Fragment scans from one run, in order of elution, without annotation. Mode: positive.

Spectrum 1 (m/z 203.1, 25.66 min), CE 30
mzs = np.array([54.0, 55.4, 56.0, 58.2, 63.0, 67.6, 76.7, 83.4, 87.5, 94.7, 105.2, 116.6, 117.0, 119.5])
intensities = np.array([91, 81, 81, 93, 92, 100, 84, 90, 100, 96, 86, 86, 87, 81])

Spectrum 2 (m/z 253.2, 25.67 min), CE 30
mzs = np.array([52.5, 57.3, 62.9, 68.0, 68.1, 77.4, 80.8, 107.3, 113.2, 117.1, 123.7, 161.0, 162.2, 164.3, 183.8, 216.6, 224.3, 247.3])
intensities = np.array([33, 29, 42, 34, 37, 32, 35, 37, 31, 34, 37, 34, 37, 37, 35, 32, 100, 36])

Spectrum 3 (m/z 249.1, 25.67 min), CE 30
mzs = np.array([55.0, 58.1, 58.7, 60.4, 62.9, 64.2, 65.4, 65.4, 88.2, 102.1, 161.1, 224.7])
intensities = np.array([29, 34, 32, 36, 29, 28, 28, 31, 34, 34, 36, 100])

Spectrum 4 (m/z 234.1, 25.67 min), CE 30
mzs = np.array([56.6, 58.7, 60.6, 65.9, 68.6, 68.7, 73.8, 97.7, 121.8, 125.5, 135.8, 137.0, 139.4, 144.6, 156.3, 205.0, 224.7, 224.7])
intensities = np.array([46, 47, 40, 52, 44, 44, 43, 42, 45, 42, 42, 42, 46, 48, 51, 40, 100, 55])

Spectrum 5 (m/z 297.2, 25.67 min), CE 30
mzs = np.array([60.5, 60.5, 62.9, 62.9, 63.0, 65.4, 65.4, 65.5, 65.5, 73.4, 77.2, 77.9, 88.6, 91.0, 92.5, 92.9, 105.5, 108.2, 111.0, 111.1, 127.4, 147.0, 147.4, 179.1, 213.4, 225.0, 225.0, 276.9])
intensities = np.array([59, 60, 52, 52, 64, 65, 58, 55, 54, 63, 55, 54, 57, 53, 56, 62, 57, 65, 59, 54, 61, 54, 54, 56, 68, 86, 100, 54])

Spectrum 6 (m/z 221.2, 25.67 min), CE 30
mzs = np.array([56.7, 57.2, 61.1, 63.1, 64.8, 65.3, 66.0, 68.9, 71.7, 71.8, 73.4, 77.0, 81.7, 107.8, 110.8, 124.8, 128.9, 173.6])
intensities = np.array([76, 77, 83, 72, 67, 67, 90, 66, 81, 77, 72, 94, 100, 72, 74, 76, 78, 71])

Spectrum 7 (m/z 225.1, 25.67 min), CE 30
mzs = np.array([59.6, 62.9, 62.9, 63.0, 63.0, 63.0, 63.1, 64.8, 65.6, 71.1, 74.1, 76.6, 77.1, 77.4, 77.4, 80.8, 83.3, 86.0, 88.3, 97.4, 100.0, 112.3, 140.8, 169.2, 169.8, 174.8, 177.8, 188.7])
intensities = np.array([84, 81, 100, 86, 95, 76, 79, 77, 84, 89, 77, 76, 80, 74, 80, 72, 72, 71, 86, 80, 83, 81, 75, 77, 85, 74, 70, 81])

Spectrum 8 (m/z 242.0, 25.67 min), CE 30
mzs = np.array([53.4, 56.4, 63.0, 65.5, 65.7, 68.2, 68.2, 68.3, 71.1, 71.1, 71.1, 74.2, 77.4, 97.2, 97.3, 105.2, 115.0, 127.9, 134.1, 134.9, 136.8, 141.9, 149.2, 164.7, 206.3, 224.0])
intensities = np.array([53, 50, 51, 70, 52, 55, 60, 49, 53, 52, 52, 57, 52, 57, 49, 51, 51, 62, 54, 47, 45, 50, 54, 51, 56, 100])

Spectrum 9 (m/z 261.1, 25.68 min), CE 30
mzs = np.array([51.4, 54.1, 56.7, 60.5, 63.6, 66.2, 68.8, 68.8, 71.7, 74.8, 86.9, 93.1, 102.1, 112.6, 115.7, 151.7, 224.0])
intensities = np.array([29, 35, 35, 35, 30, 32, 35, 38, 40, 29, 34, 32, 33, 33, 31, 33, 100])

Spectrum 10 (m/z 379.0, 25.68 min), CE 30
mzs = np.array([50.1, 53.7, 60.3, 64.9, 65.2, 65.3, 66.9, 67.9, 77.0, 80.5, 84.2, 85.2, 90.3, 93.7, 100.1, 100.9, 118.7, 143.0, 145.6, 148.4, 165.2, 170.1, 190.0, 224.5, 225.5, 275.5, 306.9])
intensities = np.array([50, 39, 38, 38, 39, 37, 35, 49, 49, 48, 37, 44, 39, 47, 40, 40, 42, 39, 39, 41, 37, 37, 44, 100, 42, 44, 40])

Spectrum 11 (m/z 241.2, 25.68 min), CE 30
mzs = np.array([52.0, 52.5, 52.5, 60.3, 60.5, 62.6, 62.7, 62.7, 63.5, 66.1, 74.0, 76.0, 92.3, 93.4, 105.5, 106.3, 118.5, 135.8, 176.8, 193.1, 214.9, 224.5])
intensities = np.array([47, 43, 53, 48, 37, 42, 48, 45, 49, 41, 43, 50, 54, 52, 47, 49, 51, 46, 43, 51, 50, 100])

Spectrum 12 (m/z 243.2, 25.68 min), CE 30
mzs = np.array([54.1, 55.5, 59.4, 62.1, 63.7, 66.6, 67.9, 73.8, 77.0, 77.0, 80.0, 120.2, 137.0, 155.5, 195.8, 211.3, 223.9])
intensities = np.array([41, 35, 34, 42, 33, 40, 45, 40, 42, 39, 37, 36, 38, 36, 41, 35, 100])

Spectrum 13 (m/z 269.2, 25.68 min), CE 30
mzs = np.array([51.5, 63.3, 65.7, 67.5, 68.6, 74.0, 74.5, 77.4, 77.8, 105.2, 148.0, 177.8, 223.9, 227.6])
intensities = np.array([56, 67, 67, 65, 68, 62, 59, 69, 68, 58, 59, 66, 100, 66])

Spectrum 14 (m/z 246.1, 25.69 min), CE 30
mzs = np.array([52.1, 54.9, 60.4, 60.5, 62.8, 62.8, 65.4, 68.1, 68.1, 70.9, 80.8, 91.6, 150.4, 211.3, 224.5, 238.0])
intensities = np.array([33, 32, 36, 37, 39, 35, 37, 48, 48, 38, 51, 34, 39, 42, 100, 41])

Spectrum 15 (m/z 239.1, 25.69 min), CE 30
mzs = np.array([60.0, 60.3, 62.7, 65.3, 65.4, 68.0, 68.0, 71.8, 77.2, 80.7, 84.5, 91.9, 102.1, 102.8, 106.8, 111.2, 158.5, 165.5, 180.7, 225.5, 225.6])
intensities = np.array([57, 57, 66, 79, 65, 65, 78, 59, 60, 68, 70, 69, 72, 59, 70, 68, 59, 61, 60, 100, 74])

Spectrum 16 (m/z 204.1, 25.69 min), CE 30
mzs = np.array([59.2, 62.8, 62.8, 65.3, 65.4, 65.4, 68.0, 70.8, 70.8, 81.3, 88.2, 97.1, 97.2, 143.2, 163.4, 175.3, 175.9, 179.2, 180.0, 188.3, 202.3])
intensities = np.array([70, 88, 76, 93, 86, 68, 100, 75, 85, 69, 81, 77, 79, 77, 74, 68, 74, 79, 70, 74, 83])

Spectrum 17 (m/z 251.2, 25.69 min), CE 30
mzs = np.array([63.4, 63.4, 66.0, 66.0, 66.8, 68.6, 68.7, 68.7, 72.5, 74.7, 77.8, 77.9, 81.0, 81.5, 84.6, 88.9, 89.2, 93.5, 96.9, 120.8, 155.6, 204.0, 224.2, 224.3])
intensities = np.array([47, 43, 46, 48, 48, 58, 52, 50, 43, 46, 42, 56, 44, 44, 46, 53, 44, 43, 42, 47, 51, 46, 100, 53])

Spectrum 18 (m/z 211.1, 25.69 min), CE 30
mzs = np.array([55.7, 56.0, 57.4, 59.2, 60.5, 62.9, 68.1, 71.0, 77.3, 80.7, 80.8, 94.6, 122.9, 123.0, 143.3, 181.3, 208.3])
intensities = np.array([78, 71, 65, 71, 86, 76, 85, 82, 71, 71, 100, 73, 71, 72, 67, 81, 71])

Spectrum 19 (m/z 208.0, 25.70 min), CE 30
mzs = np.array([51.3, 55.5, 56.2, 59.7, 62.8, 65.4, 65.4, 65.5, 66.5, 68.0, 77.4, 128.9, 139.1, 168.7])
intensities = np.array([79, 77, 82, 78, 79, 82, 92, 73, 92, 97, 100, 81, 80, 84])

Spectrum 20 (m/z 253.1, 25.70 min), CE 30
mzs = np.array([51.1, 57.5, 64.3, 65.4, 65.4, 68.2, 71.9, 89.2, 92.9, 96.1, 110.4, 128.8, 134.6, 170.3, 211.8, 223.4, 224.0])
intensities = np.array([27, 28, 30, 30, 34, 36, 40, 31, 34, 31, 36, 32, 32, 36, 37, 34, 100])

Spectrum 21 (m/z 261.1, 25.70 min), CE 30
mzs = np.array([50.7, 54.3, 54.8, 55.5, 60.3, 63.2, 65.4, 74.0, 74.5, 85.9, 92.5, 101.1, 111.0, 162.7, 163.2, 203.1, 225.6, 231.4, 241.6])
intensities = np.array([49, 45, 52, 49, 47, 48, 52, 62, 53, 52, 52, 52, 55, 61, 59, 53, 100, 54, 51])

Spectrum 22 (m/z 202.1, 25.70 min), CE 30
mzs = np.array([58.7, 73.5, 81.7])
intensities = np.array([95, 99, 100])

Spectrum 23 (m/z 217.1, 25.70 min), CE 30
mzs = np.array([51.6, 52.5, 56.0, 60.5, 62.9, 65.5, 65.5, 68.2, 68.2, 74.0, 74.1, 77.9, 79.9, 84.6, 89.6, 102.3, 102.3, 103.1, 123.3, 133.6, 141.6, 158.9, 172.5, 209.1])
intensities = np.array([84, 89, 82, 85, 85, 95, 97, 97, 100, 91, 91, 78, 80, 87, 97, 91, 93, 73, 94, 91, 88, 89, 83, 97])

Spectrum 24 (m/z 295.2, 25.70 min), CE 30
mzs = np.array([50.0, 51.6, 53.6, 58.9, 61.0, 61.4, 62.8, 62.9, 62.9, 63.7, 65.4, 65.5, 66.9, 68.1, 86.9, 91.1, 96.2, 162.8, 174.6, 184.7, 222.7, 224.2, 232.0])
intensities = np.array([39, 35, 30, 31, 51, 36, 41, 30, 32, 30, 31, 36, 39, 33, 36, 36, 37, 32, 37, 41, 34, 100, 35])

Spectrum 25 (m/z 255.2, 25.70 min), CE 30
mzs = np.array([55.2, 58.5, 60.8, 70.9, 77.8, 80.7, 84.4, 89.5, 93.5, 94.6, 102.5, 106.1, 139.2, 156.7, 223.6])
intensities = np.array([30, 32, 31, 40, 31, 30, 31, 30, 29, 30, 33, 33, 32, 34, 100])

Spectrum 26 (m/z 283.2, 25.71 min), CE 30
mzs = np.array([51.8, 58.6, 59.9, 60.5, 61.2, 65.3, 65.4, 68.1, 74.0, 77.2, 84.4, 92.6, 140.7, 156.6, 179.8, 222.8, 242.4, 280.1])
intensities = np.array([19, 21, 20, 20, 20, 27, 19, 23, 20, 24, 23, 24, 23, 19, 25, 100, 21, 18])

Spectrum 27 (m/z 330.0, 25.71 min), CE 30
mzs = np.array([58.6, 68.7, 74.6, 92.9, 102.6, 103.3, 115.3, 118.4, 123.5, 138.5, 146.0, 147.2, 166.0, 175.4, 180.8, 222.8, 222.8, 309.6])
intensities = np.array([23, 33, 28, 28, 25, 25, 40, 24, 25, 27, 26, 29, 25, 27, 25, 100, 39, 26])

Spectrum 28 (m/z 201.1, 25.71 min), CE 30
mzs = np.array([60.5, 62.8, 62.9, 62.9, 63.0, 63.8, 65.4, 65.4, 65.5, 66.0, 68.2, 106.7, 128.0, 129.9, 135.4, 173.9])
intensities = np.array([75, 78, 92, 96, 82, 99, 99, 100, 91, 82, 84, 74, 88, 81, 78, 77])

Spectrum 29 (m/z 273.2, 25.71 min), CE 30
mzs = np.array([53.6, 54.6, 54.9, 62.9, 65.5, 65.6, 68.2, 68.2, 68.2, 68.2, 71.1, 74.2, 84.6, 100.9, 146.4, 182.1, 209.4, 220.9, 220.9, 263.8])
intensities = np.array([21, 18, 19, 21, 27, 21, 26, 32, 23, 29, 24, 19, 20, 21, 21, 20, 22, 100, 67, 25])

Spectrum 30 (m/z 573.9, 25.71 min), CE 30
mzs = np.array([52.4, 67.6, 68.1, 70.8, 73.7, 73.9, 93.1, 97.3, 116.8, 120.7, 121.6, 174.6, 202.4, 203.8, 210.0, 225.1, 301.5, 344.7, 408.9, 452.7, 474.0, 569.7])
intensities = np.array([53, 44, 55, 52, 52, 40, 49, 46, 45, 46, 50, 54, 50, 53, 50, 100, 60, 61, 56, 54, 55, 69])

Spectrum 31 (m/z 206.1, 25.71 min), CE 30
mzs = np.array([60.0, 65.8, 66.1, 68.8, 109.8, 122.4, 165.3, 172.1, 196.8])
intensities = np.array([68, 80, 72, 74, 100, 77, 83, 70, 74])

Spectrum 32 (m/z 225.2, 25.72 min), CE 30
mzs = np.array([51.4, 53.4, 61.7, 63.0, 63.1, 65.6, 65.6, 65.7, 65.7, 68.2, 68.2, 68.3, 68.3, 68.4, 68.9, 78.6, 102.1, 107.5, 132.4, 161.1, 194.6])
intensities = np.array([67, 74, 76, 91, 72, 100, 89, 76, 74, 78, 74, 74, 91, 84, 62, 76, 68, 67, 90, 73, 91])

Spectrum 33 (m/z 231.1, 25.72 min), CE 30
mzs = np.array([51.5, 55.7, 58.4, 60.6, 65.1, 65.5, 68.2, 68.2, 71.1, 71.2, 74.3, 77.5, 77.5, 80.6, 124.4, 126.6, 153.3, 171.0, 171.2, 224.2, 224.2])
intensities = np.array([45, 48, 54, 46, 44, 51, 52, 51, 61, 55, 64, 50, 48, 45, 48, 49, 54, 58, 53, 78, 100])

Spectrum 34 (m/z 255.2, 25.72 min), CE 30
mzs = np.array([52.1, 53.9, 55.7, 58.0, 58.6, 63.0, 63.0, 63.2, 67.0, 74.9, 98.9, 108.5, 189.5, 223.9, 237.1])
intensities = np.array([24, 25, 27, 27, 29, 30, 28, 26, 23, 26, 29, 27, 29, 100, 31])

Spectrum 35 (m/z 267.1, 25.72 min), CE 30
mzs = np.array([53.1, 61.3, 62.9, 63.0, 65.4, 65.5, 80.9, 103.0, 126.8, 150.3, 173.9, 225.4, 226.0, 226.2, 244.7, 245.8])
intensities = np.array([47, 50, 48, 53, 51, 41, 53, 52, 45, 45, 50, 100, 52, 52, 54, 47])

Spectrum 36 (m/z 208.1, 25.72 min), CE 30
mzs = np.array([53.9, 55.3, 55.7, 58.7, 61.1, 63.5, 63.5, 63.5, 66.9, 67.8, 68.7, 68.8, 68.8, 74.8, 81.2, 88.3, 92.8, 125.3, 140.2, 141.8])
intensities = np.array([75, 71, 74, 83, 75, 76, 89, 86, 70, 78, 77, 74, 100, 97, 78, 70, 75, 81, 92, 79])

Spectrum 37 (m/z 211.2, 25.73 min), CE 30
mzs = np.array([55.8, 59.3, 63.0, 63.1, 65.5, 65.6, 65.6, 65.6, 68.2, 68.3, 68.3, 71.0, 73.3, 74.2, 100.4, 110.1, 116.2, 141.4, 142.4, 162.9, 174.8, 195.5])
intensities = np.array([65, 63, 89, 68, 77, 100, 73, 89, 62, 81, 74, 67, 71, 71, 65, 62, 70, 67, 65, 69, 78, 63])

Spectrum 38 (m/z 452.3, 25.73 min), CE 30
mzs = np.array([50.1, 51.8, 55.1, 58.9, 65.4, 74.1, 77.0, 88.6, 88.6, 111.0, 134.5, 136.2, 140.2, 149.8, 163.1, 180.1, 225.3])
intensities = np.array([53, 50, 61, 59, 65, 61, 59, 60, 58, 54, 57, 57, 58, 63, 70, 72, 100])

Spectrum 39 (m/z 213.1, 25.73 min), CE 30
mzs = np.array([54.1, 60.1, 60.6, 62.8, 62.8, 62.9, 65.4, 82.5, 89.8, 92.4, 102.9, 109.2, 131.1, 139.8, 144.7, 164.4, 168.3, 203.4])
intensities = np.array([85, 78, 75, 82, 67, 83, 87, 91, 73, 76, 72, 76, 74, 76, 100, 75, 65, 85])

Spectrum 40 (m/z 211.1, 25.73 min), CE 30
mzs = np.array([58.2, 62.8, 65.3, 66.0, 68.0, 68.0, 77.2, 80.6, 84.5, 89.4, 92.1, 130.4, 151.9, 160.2, 168.5, 188.2, 203.2])
intensities = np.array([83, 81, 88, 79, 91, 83, 94, 94, 100, 84, 90, 87, 89, 92, 77, 84, 78])

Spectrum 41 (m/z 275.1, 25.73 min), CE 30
mzs = np.array([60.9, 63.4, 63.5, 65.2, 65.9, 68.9, 69.2, 70.5, 70.8, 71.5, 71.6, 74.6, 77.9, 93.6, 98.5, 106.9, 122.6, 126.0, 127.4, 131.9, 132.6, 138.8, 173.5, 180.2, 185.1, 223.7, 225.8])
intensities = np.array([31, 28, 36, 36, 28, 26, 25, 28, 30, 28, 27, 30, 31, 30, 27, 28, 33, 25, 29, 26, 27, 26, 26, 25, 29, 100, 28])

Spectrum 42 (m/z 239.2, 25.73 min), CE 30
mzs = np.array([55.1, 56.8, 56.9, 62.2, 62.9, 64.4, 65.4, 65.5, 66.0, 67.9, 68.1, 77.3, 86.9, 87.7, 131.7, 133.8, 141.7, 172.5, 224.4])
intensities = np.array([27, 31, 25, 26, 43, 28, 29, 32, 26, 32, 30, 33, 27, 25, 29, 26, 28, 31, 100])

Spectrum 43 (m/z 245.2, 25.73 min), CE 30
mzs = np.array([51.5, 60.2, 65.5, 71.0, 71.0, 73.9, 105.4, 115.3, 117.8, 121.3, 141.3, 155.3, 166.5, 166.8, 196.5, 224.4, 224.4])
intensities = np.array([37, 41, 37, 45, 37, 37, 44, 35, 45, 47, 36, 38, 38, 39, 40, 100, 58])

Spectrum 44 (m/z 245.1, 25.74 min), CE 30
mzs = np.array([56.4, 61.1, 62.8, 65.3, 65.3, 65.4, 67.5, 68.1, 70.9, 70.9, 76.0, 86.4, 104.5, 134.5, 225.6, 225.6])
intensities = np.array([43, 45, 53, 49, 44, 49, 40, 44, 45, 47, 49, 53, 58, 45, 100, 55])

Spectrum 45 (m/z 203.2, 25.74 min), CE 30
mzs = np.array([50.7, 54.0, 58.1, 62.5, 65.3, 65.4, 65.4, 68.0, 68.1, 71.0, 74.1, 77.3, 80.6, 91.1, 91.6, 127.5, 156.3, 200.7])
intensities = np.array([81, 77, 85, 73, 84, 94, 69, 97, 89, 78, 84, 86, 76, 79, 76, 91, 100, 99])

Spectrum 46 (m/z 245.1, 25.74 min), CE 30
mzs = np.array([58.7, 64.7, 65.9, 74.2, 75.7, 77.6, 77.9, 92.3, 98.7, 147.4, 150.0, 153.3, 176.6, 197.4, 224.4, 225.1])
intensities = np.array([33, 32, 33, 34, 39, 33, 39, 41, 35, 31, 37, 37, 34, 33, 100, 45])

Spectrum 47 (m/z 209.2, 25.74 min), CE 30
mzs = np.array([51.0, 51.9, 63.0, 68.1, 73.5, 76.8, 77.3, 81.1, 85.6, 91.1, 104.6, 107.5, 113.2, 122.2, 127.1, 128.5, 147.9, 161.4])
intensities = np.array([78, 78, 95, 99, 100, 86, 90, 90, 86, 83, 88, 81, 90, 81, 78, 87, 92, 81])

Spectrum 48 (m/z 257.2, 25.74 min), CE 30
mzs = np.array([51.1, 62.8, 62.8, 62.9, 65.4, 65.5, 65.5, 68.0, 89.1, 112.5, 118.3, 139.4, 155.4, 161.5, 200.3, 201.7, 223.9])
intensities = np.array([26, 23, 28, 29, 25, 26, 24, 28, 24, 32, 31, 26, 26, 37, 27, 31, 100])

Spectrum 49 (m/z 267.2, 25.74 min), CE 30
mzs = np.array([62.8, 62.8, 62.9, 65.3, 65.4, 65.4, 68.1, 68.1, 70.9, 71.0, 71.0, 77.1, 77.3, 79.1, 84.4, 91.1, 92.8, 97.3, 106.2, 106.4, 121.6, 133.5, 225.4])
intensities = np.array([51, 59, 48, 43, 62, 52, 62, 75, 47, 69, 56, 41, 50, 40, 47, 63, 52, 53, 53, 58, 45, 44, 100])

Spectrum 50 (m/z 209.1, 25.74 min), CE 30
mzs = np.array([53.3, 54.6, 60.1, 62.8, 62.8, 65.3, 68.0, 70.4, 70.9, 71.0, 84.3, 88.4, 94.6, 107.0, 135.3, 149.5, 165.4, 179.5, 186.7, 193.6])
intensities = np.array([79, 71, 79, 96, 93, 68, 100, 100, 79, 77, 65, 80, 86, 72, 68, 85, 87, 73, 74, 86])

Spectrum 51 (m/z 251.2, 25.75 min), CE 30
mzs = np.array([54.0, 56.6, 58.7, 59.5, 60.9, 63.4, 63.5, 66.0, 74.6, 77.9, 81.5, 85.2, 87.7, 115.9, 116.3, 134.5, 138.3, 154.3, 161.0, 162.5, 224.2])
intensities = np.array([37, 38, 40, 35, 39, 45, 43, 41, 36, 42, 40, 48, 42, 35, 37, 43, 37, 41, 39, 39, 100])

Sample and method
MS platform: Thermo Q Exactive HF-X Orbitrap
This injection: run type: pooled QC; method: reversed phase C30, polarity switching; sample source: Plasma VLDL Fraction; chromatography: Reversed phase; Thermo Accucore C30 (150 x 2.1 mm, 2.6 µm); sec fraction: QC Pool; material: Blood (plasma)
Project: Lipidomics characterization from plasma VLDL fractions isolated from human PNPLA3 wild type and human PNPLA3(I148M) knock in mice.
